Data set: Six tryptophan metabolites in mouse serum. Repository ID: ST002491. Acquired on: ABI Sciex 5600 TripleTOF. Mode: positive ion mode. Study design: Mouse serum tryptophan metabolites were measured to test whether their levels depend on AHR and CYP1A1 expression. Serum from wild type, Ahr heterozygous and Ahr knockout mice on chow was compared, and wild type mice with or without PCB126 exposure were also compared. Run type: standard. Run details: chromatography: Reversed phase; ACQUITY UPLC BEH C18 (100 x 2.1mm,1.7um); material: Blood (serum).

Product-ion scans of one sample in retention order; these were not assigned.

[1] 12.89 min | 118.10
Product m/z | rel_int [%]
---: | ---:
55.934 | 23
56.962 | 3
58.065 | 100
59.072 | 36
59.931 | 19
61.925 | 6
71.931 | 24
72.939 | 62
76.931 | 28
89.948 | 3

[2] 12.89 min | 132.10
Product m/z | rel_int [%]
---: | ---:
61.927 | 19
62.930 | 100
63.926 | 13
71.929 | 14
72.932 | 71
73.941 | 19
89.936 | 16
90.905 | 50
102.958 | 56
103.959 | 78

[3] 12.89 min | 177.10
Product m/z | rel_int [%]
---: | ---:
91.053 | 21
94.901 | 100
98.962 | 17
101.063 | 28
128.072 | 29
129.069 | 34
135.919 | 25
135.933 | 33
149.021 | 21
149.030 | 29

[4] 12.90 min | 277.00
Product m/z | rel_int [%]
---: | ---:
93.073 | 48
123.113 | 55
127.863 | 75
133.098 | 38
146.059 | 100
173.049 | 44
174.965 | 44
207.132 | 48
259.175 | 80

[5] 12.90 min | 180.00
Product m/z | rel_int [%]
---: | ---:
180.108 | 100

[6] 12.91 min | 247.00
Product m/z | rel_int [%]
---: | ---:
117.956 | 18
124.083 | 92
131.051 | 38
131.087 | 19
145.098 | 100

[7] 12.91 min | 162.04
Product m/z | rel_int [%]
---: | ---:
70.068 | 16
73.028 | 100
115.967 | 17
116.064 | 9
116.071 | 52
132.081 | 5
143.969 | 8
144.037 | 5
144.066 | 10
147.082 | 5

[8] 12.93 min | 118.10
Product m/z | rel_int [%]
---: | ---:
55.932 | 17
56.944 | 6
58.065 | 100
59.071 | 40
59.931 | 19
61.924 | 5
68.944 | 12
71.930 | 22
72.937 | 75
76.932 | 29

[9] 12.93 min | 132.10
Product m/z | rel_int [%]
---: | ---:
55.931 | 9
61.926 | 14
62.929 | 100
62.981 | 9
71.929 | 10
72.940 | 8
90.903 | 82

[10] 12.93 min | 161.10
Product m/z | rel_int [%]
---: | ---:
77.040 | 55
79.053 | 7
84.955 | 7
103.053 | 16
119.086 | 86
143.080 | 19
145.078 | 19
146.086 | 100

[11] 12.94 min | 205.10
Product m/z | rel_int [%]
---: | ---:
117.073 | 24
124.029 | 73
131.087 | 100
159.114 | 28
163.070 | 28
187.145 | 30
189.102 | 90

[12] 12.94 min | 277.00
Product m/z | rel_int [%]
---: | ---:
74.030 | 28
95.086 | 16
121.101 | 36
173.051 | 87
195.115 | 46
219.100 | 24
231.140 | 100
259.166 | 26

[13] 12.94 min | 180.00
Product m/z | rel_int [%]
---: | ---:
68.056 | 71
134.101 | 100

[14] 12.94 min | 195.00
Product m/z | rel_int [%]
---: | ---:
65.041 | 12
77.041 | 52
95.047 | 68
109.098 | 20
121.022 | 8
121.029 | 43
135.111 | 17
149.063 | 30
149.131 | 18
167.070 | 100

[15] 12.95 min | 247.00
Product m/z | rel_int [%]
---: | ---:
57.033 | 13
124.088 | 100
229.089 | 17
229.124 | 17

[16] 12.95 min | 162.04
Product m/z | rel_int [%]
---: | ---:
57.935 | 16
72.046 | 4
73.027 | 100
98.960 | 11
115.967 | 5
116.070 | 58
126.966 | 10
146.098 | 6
147.099 | 23

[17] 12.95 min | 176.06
Product m/z | rel_int [%]
---: | ---:
92.906 | 33
93.900 | 22
134.936 | 100
161.125 | 15

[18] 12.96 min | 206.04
Product m/z | rel_int [%]
---: | ---:
160.041 | 100

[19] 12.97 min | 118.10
Product m/z | rel_int [%]
---: | ---:
55.934 | 21
57.934 | 6
58.064 | 100
59.072 | 26
59.929 | 16
61.927 | 11
71.929 | 20
72.938 | 44
76.937 | 15
89.936 | 9

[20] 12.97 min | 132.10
Product m/z | rel_int [%]
---: | ---:
55.933 | 41
56.941 | 20
62.928 | 100
63.927 | 4
71.930 | 18
72.939 | 18
84.937 | 19
90.904 | 88

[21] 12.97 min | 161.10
Product m/z | rel_int [%]
---: | ---:
72.935 | 35
91.054 | 53
105.069 | 85
146.081 | 100

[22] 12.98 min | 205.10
Product m/z | rel_int [%]
---: | ---:
77.034 | 16
81.069 | 33
95.087 | 36
131.081 | 42
149.020 | 100

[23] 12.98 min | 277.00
Product m/z | rel_int [%]
---: | ---:
131.090 | 24
146.058 | 100
171.134 | 41
235.160 | 48
259.110 | 33

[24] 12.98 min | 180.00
Product m/z | rel_int [%]
---: | ---:
82.069 | 51
108.078 | 22
108.086 | 29
136.081 | 49
138.961 | 100

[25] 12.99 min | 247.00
Product m/z | rel_int [%]
---: | ---:
57.072 | 10
93.072 | 58
109.105 | 7
124.086 | 100
147.084 | 16
173.095 | 26
185.126 | 18
191.103 | 9
218.882 | 20

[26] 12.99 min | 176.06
Product m/z | rel_int [%]
---: | ---:
93.898 | 57
130.068 | 68
146.105 | 72
160.112 | 100

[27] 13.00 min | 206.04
Product m/z | rel_int [%]
---: | ---:
57.032 | 100

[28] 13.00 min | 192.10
Product m/z | rel_int [%]
---: | ---:
91.050 | 60
92.056 | 100
120.997 | 92
131.085 | 95
147.929 | 76

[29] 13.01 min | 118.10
Product m/z | rel_int [%]
---: | ---:
55.934 | 12
58.064 | 100
59.074 | 20
59.929 | 12
61.927 | 9
71.930 | 33
72.935 | 35
76.933 | 23
77.026 | 8
89.941 | 8

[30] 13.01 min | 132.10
Product m/z | rel_int [%]
---: | ---:
55.936 | 42
61.928 | 44
62.929 | 100
65.037 | 12
71.930 | 38
72.937 | 85
73.936 | 26
89.942 | 58
90.900 | 76
103.951 | 11
